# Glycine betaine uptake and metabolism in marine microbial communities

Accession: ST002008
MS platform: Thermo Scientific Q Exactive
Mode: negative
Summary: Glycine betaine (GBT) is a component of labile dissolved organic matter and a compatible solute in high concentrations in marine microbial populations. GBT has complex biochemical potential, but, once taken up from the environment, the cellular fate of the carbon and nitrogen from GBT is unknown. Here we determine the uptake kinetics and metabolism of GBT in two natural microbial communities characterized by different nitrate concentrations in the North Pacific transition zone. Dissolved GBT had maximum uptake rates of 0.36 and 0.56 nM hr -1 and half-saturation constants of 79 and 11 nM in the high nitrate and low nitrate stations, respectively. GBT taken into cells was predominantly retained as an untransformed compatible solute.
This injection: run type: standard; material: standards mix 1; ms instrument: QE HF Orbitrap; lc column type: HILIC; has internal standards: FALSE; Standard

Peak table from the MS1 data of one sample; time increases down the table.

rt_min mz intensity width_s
15.57 148.961 5.0e5 322
15.57 116.933 1.6e5 24
15.57 129.091 1.4e5 28
15.58 61.027 3.1e5 22
15.58 256.947 2.4e5 16
15.58 258.944 1.1e5 6
15.60 171.138 1.0e5 8
15.64 103.003 1.7e5 24
15.67 61.017 6.9e5 6
15.67 60.957 3.9e5 86
15.67 114.935 2.8e5 12
15.67 117.928 2.0e5 52
15.69 143.915 2.2e5 12
15.69 85.028 1.1e5 10
15.69 215.074 1.1e5 19
15.71 60.967 7.3e5 8
15.71 99.925 1.8e5 16
15.71 143.070 1.2e5 17
15.71 115.003 1.1e5 9
15.75 60.974 2.1e5 20
15.75 171.138 1.4e5 19
15.78 124.051 1.2e5 24
15.80 214.080 1.3e5 7
15.81 191.019 1.4e5 22
15.81 95.024 1.3e5 6
15.83 238.949 1.4e5 22
15.84 60.957 2.2e5 11
15.84 186.933 1.6e5 16
15.84 112.998 1.3e5 18
15.86 111.055 1.2e5 8
15.89 61.004 2.4e5 11
15.89 129.091 1.4e5 16
15.89 85.028 1.4e5 6
15.91 122.035 1.7e5 14
15.92 192.972 2.0e5 63
15.92 63.999 1.6e5 38
15.94 89.023 1.1e5 10
15.97 209.009 6.7e5 11
15.97 61.027 3.5e5 22
15.97 227.992 2.2e5 55
